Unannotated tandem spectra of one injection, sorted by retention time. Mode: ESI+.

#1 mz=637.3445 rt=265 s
<mz_values>583.3115 553.3002 373.1763 363.1907 356.1678 355.1639 345.1793 327.1715 325.1546 299.1732 297.1589 246.1123 234.1325 230.1580 229.1550 216.1228 207.0653 175.0392</mz_values>
<intensity_values>23 15 20 33 12 28 47 33 35 21 43 14 34 26 100 52 23 14</intensity_values>

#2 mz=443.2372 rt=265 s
<mz_values>443.2356 441.2342 440.7294 440.2253 437.2325 418.2259 405.2091 393.2078 361.1849 351.1485 349.1809 317.1566 305.1544 262.1392 251.0765 215.0891 173.1295 154.1218</mz_values>
<intensity_values>100 13 26 34 10 11 13 12 11 8 15 11 8 8 8 8 14 9</intensity_values>

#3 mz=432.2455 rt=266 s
<mz_values>405.2093 393.2082 349.1824 313.0695 305.1560 295.0615 273.0710 272.0631 271.0593 261.1291 232.0636 230.1329 177.1112 154.1207 153.0179 133.0841 109.0292 97.0250</mz_values>
<intensity_values>4 10 13 12 11 7 7 28 100 6 4 4 6 5 5 7 5 5</intensity_values>

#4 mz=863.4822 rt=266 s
<mz_values>863.4827 599.3062 445.1450 433.1064 431.1725 392.2022 313.1170 310.1921 301.1481 299.1439 286.0912 271.0586 201.1233 177.1089 134.0910 133.0804 129.0957 116.0681</mz_values>
<intensity_values>100 2 2 2 3 2 2 2 2 2 2 5 3 2 3 3 2 2</intensity_values>

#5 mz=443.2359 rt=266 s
<mz_values>443.2349 441.2325 440.7276 440.2268 420.2092 405.2048 393.2079 349.1850 305.1595 271.0578 264.1581 262.1466 261.1339 253.1006 229.1556 207.1088 130.0625 120.0791</mz_values>
<intensity_values>100 16 24 35 18 16 19 22 26 19 17 20 17 16 28 16 18 15</intensity_values>

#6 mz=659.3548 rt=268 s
<mz_values>493.8005 472.2897 455.0675 376.2121 361.1786 333.1396 246.1086 229.1553 228.0945 226.1539 213.1219 207.0652 199.1044 181.0467 175.0364 159.0737 157.0640 147.0764</mz_values>
<intensity_values>31 35 32 32 34 40 51 100 54 59 37 36 41 68 60 43 62 47</intensity_values>

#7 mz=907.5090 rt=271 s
<mz_values>907.5104 494.5544 462.3029 462.2320 447.0941 446.1357 395.1209 316.2095 272.0661 271.0582 268.0847 251.0746 244.1314 234.1539 234.1296 177.1097 163.1190 133.0891</mz_values>
<intensity_values>100 2 2 4 5 2 2 2 3 13 3 2 3 2 2 2 2 2</intensity_values>

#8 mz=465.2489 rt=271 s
<mz_values>465.2478 462.7405 462.2404 449.2392 440.7268 437.2340 393.2127 349.1821 327.0166 313.0603 305.1529 299.1398 287.0511 272.0634 271.0578 191.0977 189.1135 151.0387</mz_values>
<intensity_values>100 31 55 14 12 12 20 16 16 12 15 13 12 22 96 11 11 19</intensity_values>

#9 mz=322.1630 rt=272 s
<mz_values>322.1631 306.1605 286.1925 279.1459 278.1339 248.1252 243.1167 236.1383 229.1371 224.0711 194.0493 192.0029 182.1217 178.1245 171.1073 138.1796 109.1020 105.0820</mz_values>
<intensity_values>100 10 9 11 12 32 9 11 9 10 11 9 20 11 9 10 10 10</intensity_values>

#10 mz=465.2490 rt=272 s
<mz_values>465.2471 462.7442 462.2406 440.2163 409.2175 393.2426 389.1582 386.1404 313.0675 307.1077 293.0401 273.1296 272.0625 271.0595 184.0715 156.0725 151.0390 141.0249</mz_values>
<intensity_values>79 16 31 16 16 15 18 15 23 15 15 18 28 100 16 17 31 20</intensity_values>

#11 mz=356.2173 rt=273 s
<mz_values>263.1519 262.1449 250.1440 247.1657 247.1250 234.1491 220.1325 206.1569 196.1644 196.1330 186.1051 176.0911 167.1240 166.1239 154.1217 145.0544 131.0903 85.0564</mz_values>
<intensity_values>11 41 10 8 11 11 27 17 10 100 11 8 13 28 28 8 8 9</intensity_values>

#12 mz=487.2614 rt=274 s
<mz_values>487.2626 485.3101 485.2568 484.7547 484.2542 462.7396 462.2464 449.2369 437.2376 393.2127 349.1817 277.0905 261.1336 197.0792 189.0441 170.0626 151.0404 133.0842</mz_values>
<intensity_values>100 6 18 43 46 7 7 12 10 7 7 8 8 7 11 9 6 7</intensity_values>

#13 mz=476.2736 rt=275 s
<mz_values>449.2337 437.2325 405.2073 393.2058 361.1842 349.1841 305.1553 261.1270 230.1578 229.1549 220.1535 219.1490 183.1479 177.1114 144.0770 133.0854 121.0862 120.0812</mz_values>
<intensity_values>8 10 6 12 3 5 5 3 21 100 4 13 5 7 4 10 5 40</intensity_values>

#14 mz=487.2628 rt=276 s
<mz_values>487.2628 485.2556 484.7545 484.2507 481.2612 462.7399 438.3010 437.2337 409.1870 405.2067 365.1563 349.1798 305.1575 222.0862 197.0457 151.0342 120.0856 110.0676</mz_values>
<intensity_values>100 14 34 28 8 14 8 9 7 21 7 9 7 7 8 8 7 7</intensity_values>

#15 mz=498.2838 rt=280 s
<mz_values>494.2588 493.2606 482.2640 481.2637 449.2338 437.2372 405.2074 393.2080 361.1842 349.1809 305.1545 217.0988 177.1123 165.0916 145.0846 144.0738 134.0948 133.0850</mz_values>
<intensity_values>31 47 26 55 45 87 54 100 28 62 44 38 31 51 43 26 25 99</intensity_values>

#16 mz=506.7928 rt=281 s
<mz_values>484.2557 482.2552 481.2585 449.2409 437.2331 393.2039 349.1790 331.0767 329.1029 322.1649 317.1542 305.1508 249.1215 226.0848 177.1131 177.0542 133.0854 101.0602</mz_values>
<intensity_values>37 38 66 61 32 49 54 41 49 100 36 44 49 48 34 35 33 35</intensity_values>

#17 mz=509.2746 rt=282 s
<mz_values>509.2747 507.2718 506.7713 506.2672 437.2309 393.2126 322.1551 313.1551 263.1356 262.1333 246.1316 245.1306 215.1254 178.1380 177.1098 159.0930 133.0849 116.0713</mz_values>
<intensity_values>100 15 24 19 17 11 12 15 11 9 9 11 11 9 9 14 17 10</intensity_values>

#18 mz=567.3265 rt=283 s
<mz_values>565.2837 320.1307 265.1036 239.1447 221.1337 199.0981 177.0529 175.1044 156.0703 155.1017 155.0706 145.0918 137.0572 133.0854 131.0671 127.0380 110.0720 101.0553</mz_values>
<intensity_values>23 19 16 18 16 16 22 16 16 17 19 16 17 100 16 18 20 18</intensity_values>

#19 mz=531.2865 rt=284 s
<mz_values>531.2858 529.2833 528.7761 528.2818 507.2746 493.2593 481.2573 449.2302 438.2449 437.2359 361.1822 349.1816 305.1533 257.1193 244.1211 177.1107 145.0143 133.0854</mz_values>
<intensity_values>100 7 21 19 4 6 5 4 5 9 6 8 6 4 5 5 4 9</intensity_values>

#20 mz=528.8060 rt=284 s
<mz_values>525.2830 482.2588 481.2628 437.2326 416.0746 405.2046 393.2079 323.1565 321.1212 306.1583 305.1513 299.1390 277.0973 271.0606 233.0661 221.1384 177.1099 133.0848</mz_values>
<intensity_values>59 49 49 90 51 67 80 45 47 50 61 59 46 53 69 57 100 93</intensity_values>

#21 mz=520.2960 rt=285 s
<mz_values>493.2616 481.2614 449.2372 437.2365 393.2088 349.1808 305.1570 273.0625 272.0628 271.0589 180.1013 177.1093 177.0531 159.0894 133.0861 120.0795</mz_values>
<intensity_values>3 3 3 7 6 3 2 2 16 100 12 3 2 2 3 3</intensity_values>

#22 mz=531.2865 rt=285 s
<mz_values>531.2892 529.2809 528.7808 528.2794 525.2947 481.2546 437.2367 413.1525 393.2414 393.2043 271.0624 229.1283 189.0857 152.1052 144.0775 136.0744 133.0847 120.0774</mz_values>
<intensity_values>100 14 22 17 9 15 9 8 9 8 8 8 9 9 8 8 10 13</intensity_values>

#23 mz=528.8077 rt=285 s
<mz_values>493.2604 437.2360 409.1868 349.1925 320.2527 277.0969 274.1448 268.1290 261.1254 238.1766 189.0400 183.1427 178.1221 175.0949 164.0464 159.1075 150.0894 136.0722</mz_values>
<intensity_values>54 58 41 49 60 42 51 49 54 100 60 44 40 58 49 44 43 69</intensity_values>

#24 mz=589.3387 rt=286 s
<mz_values>457.1999 343.2333 327.2012 322.1617 299.1414 255.0677 245.1812 230.0785 215.1369 195.1209 181.0494 177.1097 177.0538 175.0959 145.0296 133.0859 132.1014 104.0501</mz_values>
<intensity_values>35 25 26 29 26 30 46 40 27 37 83 28 99 34 33 100 33 37</intensity_values>

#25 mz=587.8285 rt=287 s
<mz_values>457.2047 344.1250 299.1389 245.1865 229.0892 217.1363 197.1693 181.0489 177.1127 177.0534 171.0672 164.1078 159.0903 145.0295 133.0846 132.1006 113.0558 104.0529</mz_values>
<intensity_values>23 29 46 31 39 30 25 100 23 90 23 23 30 33 29 25 23 27</intensity_values>

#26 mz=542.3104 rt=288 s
<mz_values>537.2801 525.2849 493.2584 481.2621 449.2405 438.2326 437.2347 393.2145 361.1807 294.0422 293.0763 293.0432 269.1886 263.1355 184.0701 177.1068 144.0731 133.0850</mz_values>
<intensity_values>25 40 23 30 26 22 41 29 32 42 23 100 22 24 25 34 29 56</intensity_values>

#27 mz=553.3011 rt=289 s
<mz_values>553.3039 551.2899 550.7895 550.2834 481.2694 437.2792 437.2408 393.2129 328.2242 314.1464 299.1342 230.1579 229.1932 229.1543 227.1748 199.1791 180.1033 120.0802</mz_values>
<intensity_values>81 12 24 16 11 10 16 11 14 10 12 14 10 100 50 59 13 14</intensity_values>

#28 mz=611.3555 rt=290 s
<mz_values>608.8217 452.1790 436.1797 313.1161 299.1384 207.0639 191.1022 181.0489 178.0565 177.1104 177.0545 153.0516 149.0567 145.0280 133.0857 117.0353 111.0465 102.0673</mz_values>
<intensity_values>5 4 5 5 5 6 6 16 21 6 100 7 4 36 17 6 6 5</intensity_values>

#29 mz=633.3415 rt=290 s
<mz_values>633.3390 631.8402 631.3340 630.8325 630.3298 615.2450 507.2863 474.1769 458.2185 457.2165 437.2325 393.2152 350.1962 305.1577 199.0379 177.0544 133.0857 127.0377</mz_values>
<intensity_values>100 23 23 31 23 8 9 10 8 9 15 11 10 9 11 10 13 9</intensity_values>

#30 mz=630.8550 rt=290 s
<mz_values>525.2839 481.2562 474.1637 457.2118 455.0705 437.2363 305.1579 299.1410 261.1329 224.0692 215.0928 209.1083 207.0628 181.0482 177.1105 177.0544 145.1032 133.0872</mz_values>
<intensity_values>25 35 34 82 27 36 28 29 29 32 25 25 28 27 29 46 29 100</intensity_values>

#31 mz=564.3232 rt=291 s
<mz_values>537.3008 525.2895 481.2549 449.2403 393.2089 349.1878 301.1191 299.1371 178.1211 177.1131 177.0540 151.0374 145.0854 145.0299 144.0764 136.0787 133.0858 122.0239</mz_values>
<intensity_values>35 43 60 28 41 30 41 48 28 40 100 67 30 94 41 42 64 28</intensity_values>

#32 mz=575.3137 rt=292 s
<mz_values>575.3146 572.8071 572.3057 537.2848 493.2597 482.3017 481.2578 376.2244 271.0596 241.1398 214.1528 180.1029 177.1192 177.0540 175.0951 151.0395 145.0287 133.0867</mz_values>
<intensity_values>100 17 9 12 8 7 9 9 35 8 8 8 11 81 9 15 33 12</intensity_values>

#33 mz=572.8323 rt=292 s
<mz_values>525.2817 507.2864 493.2585 481.2608 437.2481 393.2096 355.1657 349.1902 320.1041 299.1318 263.1336 245.1291 227.0980 187.1071 182.0829 165.0519 136.0762 133.0866</mz_values>
<intensity_values>49 30 53 30 38 29 35 30 33 30 39 35 28 100 68 33 59 35</intensity_values>

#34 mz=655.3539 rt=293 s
<mz_values>655.3491 653.8508 653.3434 652.8453 652.3438 481.2627 437.2353 393.2065 382.2121 349.1842 299.1384 287.1515 277.0963 217.1027 207.0636 205.0918 141.0196 133.0847</mz_values>
<intensity_values>100 12 26 19 24 14 5 8 5 8 9 7 6 5 5 5 7 9</intensity_values>

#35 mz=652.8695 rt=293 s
<mz_values>525.2874 482.2695 481.2607 437.2347 393.2087 349.1855 305.1552 299.1428 271.0595 261.1306 230.1578 229.1521 217.1021 207.0665 195.1178 177.1109 173.0763 133.0847</mz_values>
<intensity_values>65 48 93 56 60 77 94 59 69 99 39 48 50 50 42 71 41 100</intensity_values>

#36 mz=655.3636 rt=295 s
<mz_values>653.8372 653.3546 652.8422 652.3506 437.2387 419.2253 349.1838 299.1364 287.1440 261.1268 243.1233 199.0935 177.1103 155.0692 135.1167 134.0881 133.0853 131.0694</mz_values>
<intensity_values>17 25 18 23 15 16 15 25 15 23 19 15 43 22 14 17 100 21</intensity_values>

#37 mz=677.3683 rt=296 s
<mz_values>677.3627 675.3609 674.8574 674.3535 653.3429 525.2852 481.2633 437.2369 349.1827 305.1583 302.1482 261.1285 199.0933 188.0708 177.1091 177.0515 133.0866 129.0989</mz_values>
<intensity_values>100 16 13 23 6 6 7 10 6 6 10 5 8 6 10 5 19 6</intensity_values>

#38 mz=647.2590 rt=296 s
<mz_values>647.2616 473.2385 472.2284 471.3091 471.2932 471.2255 453.2087 425.2243 393.2017 312.1254 238.0840 218.1183 205.1086 144.0785 141.0203 137.0604 133.0839 120.0797</mz_values>
<intensity_values>32 7 23 8 4 100 6 5 3 3 5 4 8 3 4 6 4 5</intensity_values>

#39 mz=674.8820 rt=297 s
<mz_values>525.2878 481.2608 472.1580 437.2388 394.2096 393.2037 375.1741 349.1837 305.1577 261.1275 226.1156 217.1021 199.1024 177.1120 155.0728 151.0412 133.0842 120.0809</mz_values>
<intensity_values>22 28 31 32 23 26 23 20 33 29 29 28 20 30 26 24 100 26</intensity_values>

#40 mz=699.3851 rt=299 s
<mz_values>697.8707 697.3702 696.8691 696.3672 569.3168 525.2850 481.2584 437.2307 393.2045 305.1546 274.1443 255.0629 226.1152 213.1461 203.0960 177.1112 137.0591 133.0858</mz_values>
<intensity_values>18 51 75 100 23 38 22 21 36 20 21 28 25 29 21 27 32 70</intensity_values>

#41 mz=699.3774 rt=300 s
<mz_values>699.3741 697.8676 697.3702 696.8677 696.3648 569.3214 525.2816 481.2622 393.2080 305.1555 299.1313 255.0652 243.1206 226.1185 187.0653 177.1126 155.0692 133.0828</mz_values>
<intensity_values>100 6 12 8 12 5 7 4 10 5 4 7 6 5 4 5 9 10</intensity_values>

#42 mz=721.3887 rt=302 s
<mz_values>721.3864 719.8846 719.3805 718.8730 718.3768 482.2706 481.2598 437.2308 393.2074 349.1864 305.1624 289.1628 288.1553 255.0634 243.1191 226.1210 177.1078 133.0856</mz_values>
<intensity_values>100 4 15 14 17 5 6 7 5 5 4 4 7 10 4 4 7 16</intensity_values>

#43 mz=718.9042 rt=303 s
<mz_values>569.3075 526.2815 525.2840 481.2592 464.1878 437.2290 393.2016 349.1847 331.1721 288.1568 287.1432 261.1250 255.0629 243.1185 203.0672 177.1090 133.0851 111.0453</mz_values>
<intensity_values>28 31 24 74 45 37 36 63 20 99 20 23 36 23 23 26 100 33</intensity_values>

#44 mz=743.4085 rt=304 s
<mz_values>741.8926 741.3871 740.8896 740.3882 569.3148 525.2818 481.2589 437.2340 436.2518 393.2053 305.1557 261.1310 255.0648 226.1166 199.0948 185.1679 177.1109 133.0852</mz_values>
<intensity_values>40 83 92 86 35 44 43 51 34 44 35 32 31 30 28 28 100 89</intensity_values>

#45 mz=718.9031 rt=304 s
<mz_values>525.2838 481.2628 464.1868 437.2254 393.2050 375.1984 349.1796 289.1586 288.1557 287.1384 261.1212 203.0686 195.1256 177.1104 157.0824 155.0686 133.0848 125.0564</mz_values>
<intensity_values>24 32 42 38 52 20 19 19 24 28 24 23 48 71 20 21 100 21</intensity_values>

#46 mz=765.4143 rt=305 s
<mz_values>765.4123 763.3996 762.9140 762.4003 569.3115 519.1850 481.2579 437.2300 393.2109 331.1751 287.1397 255.0636 226.1579 188.1074 177.1091 133.0855 130.0615 120.0816</mz_values>
<intensity_values>100 20 13 15 10 15 11 20 10 10 14 12 11 9 12 30 13 15</intensity_values>

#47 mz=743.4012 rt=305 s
<mz_values>743.3965 741.3915 740.8914 740.3912 613.3328 526.2862 525.2808 481.2585 437.2375 419.2168 349.1827 299.1336 244.1253 226.1143 177.1100 166.0861 155.0683 133.0840</mz_values>
<intensity_values>100 9 13 17 5 6 9 9 6 6 5 6 5 5 10 5 4 14</intensity_values>

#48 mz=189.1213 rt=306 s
<mz_values>183.0372 181.0633 176.0239 175.0255 174.0237 165.0182 164.0148 161.0121 160.0285 156.0139 155.0539 152.0593 152.0111 150.0471 147.0052 122.0032 118.0376 95.0529</mz_values>
<intensity_values>21 23 15 13 100 90 14 14 14 36 13 34 14 13 24 24 27 13</intensity_values>

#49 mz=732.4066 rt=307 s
<mz_values>525.2827 481.2530 469.2267 439.1812 437.2300 393.2060 327.2036 299.1301 278.1070 261.1281 227.1214 226.1120 204.0828 186.0719 177.1107 168.0644 138.0549 133.0842</mz_values>
<intensity_values>24 40 20 22 24 28 21 36 32 24 29 21 72 39 58 33 30 100</intensity_values>

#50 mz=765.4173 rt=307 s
<mz_values>765.4105 763.9017 763.3923 762.8978 762.4040 643.2839 525.2933 520.2006 519.1903 481.2599 437.2344 393.2027 349.1729 217.0981 178.1155 177.1105 133.0847 130.0653</mz_values>
<intensity_values>100 6 17 12 15 6 13 7 19 12 8 6 12 7 6 9 14 7</intensity_values>

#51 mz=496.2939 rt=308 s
<mz_values>299.1340 281.1280 275.1275 269.1270 261.1245 254.1211 248.0567 239.1193 233.1153 188.0671 185.0725 184.0712 177.1108 166.0609 136.0752 133.0846 124.9987 104.1055</mz_values>
<intensity_values>15 14 11 10 16 11 12 8 10 10 8 100 11 16 12 8 15 9</intensity_values>

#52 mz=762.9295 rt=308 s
<mz_values>569.3136 525.2857 519.1912 481.2533 437.2319 427.2841 349.1814 331.1630 305.1557 300.1365 261.1279 221.1383 217.1005 208.1015 189.1261 177.1114 133.0857 110.0699</mz_values>
<intensity_values>27 39 87 52 56 29 53 36 74 29 34 35 30 27 25 47 100 37</intensity_values>

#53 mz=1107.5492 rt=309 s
<mz_values>598.3789 597.3807 571.3907 457.3639 440.3578 439.3536 423.3568 422.3474 421.3429 403.3319 381.3104 339.0915 321.0778 207.1702 177.0387 163.0584 159.0257 141.0164</mz_values>
<intensity_values>10 10 16 44 47 100 14 29 73 12 17 15 17 11 11 32 12 33</intensity_values>

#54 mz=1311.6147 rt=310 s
<mz_values>615.3826 458.3661 457.3640 440.3564 439.3531 422.3474 421.3441 337.1101 321.0771 301.0902 206.0714 205.0691 187.0586 169.0473 163.0583 145.0479 141.0165 127.0375</mz_values>
<intensity_values>7 8 24 10 41 10 27 10 6 6 12 100 13 6 18 30 8 10</intensity_values>

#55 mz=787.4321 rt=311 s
<mz_values>787.4252 785.4393 784.9255 784.4153 613.3325 569.3134 481.2634 437.2384 393.2075 349.1776 305.1526 261.1296 255.0636 204.0870 177.1097 144.0753 133.0837 111.0452</mz_values>
<intensity_values>100 6 9 13 6 11 9 13 8 9 9 5 6 5 11 7 27 7</intensity_values>

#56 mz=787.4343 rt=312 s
<mz_values>787.4302 785.4183 784.4154 613.3487 525.2880 482.2617 481.2585 477.2296 463.2655 437.2350 393.2122 340.1894 331.1704 283.1694 226.1285 177.1111 155.0718 133.0838</mz_values>
<intensity_values>100 18 23 15 16 13 16 11 11 14 11 10 14 13 11 41 13 45</intensity_values>

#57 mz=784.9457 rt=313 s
<mz_values>525.2915 503.2466 481.2685 393.2143 375.2030 305.1568 299.1407 287.1397 283.1689 242.1446 226.1177 225.1127 221.1374 199.1014 177.1101 175.0922 137.0575 133.0866</mz_values>
<intensity_values>44 33 40 42 50 41 42 62 31 43 70 31 44 31 93 37 42 100</intensity_values>

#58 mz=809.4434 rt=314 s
<mz_values>809.4401 807.4328 806.9278 806.4354 569.3161 525.2821 481.2578 438.2379 393.2086 349.1813 299.1364 287.1418 210.1123 199.0977 177.1101 133.0851 131.0685 115.0879</mz_values>
<intensity_values>100 11 13 10 7 10 11 8 7 11 7 11 7 7 8 21 8 8</intensity_values>

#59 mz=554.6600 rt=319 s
<mz_values>451.1136 450.1083 317.0919 308.1170 301.1419 300.1426 299.1379 299.1009 287.1366 286.1297 250.1099 227.1148 194.0495 182.0476 177.1104 152.9905 136.0764 133.0843</mz_values>
<intensity_values>8 13 23 12 9 23 100 8 42 34 20 10 8 14 9 14 8 25</intensity_values>

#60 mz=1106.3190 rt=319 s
<mz_values>1088.3093 938.3269 937.3282 936.3217 761.3018 760.2906 646.1597 644.1532 626.1476 584.2597 476.1755 475.1739 462.1624 450.1137 439.3543 421.3486 299.1378 286.1270</mz_values>
<intensity_values>25 32 52 93 51 86 27 31 61 47 37 100 29 37 62 28 63 30</intensity_values>

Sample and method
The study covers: Homo sapiens, Rattus norvegicus
MS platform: maXis
Preparation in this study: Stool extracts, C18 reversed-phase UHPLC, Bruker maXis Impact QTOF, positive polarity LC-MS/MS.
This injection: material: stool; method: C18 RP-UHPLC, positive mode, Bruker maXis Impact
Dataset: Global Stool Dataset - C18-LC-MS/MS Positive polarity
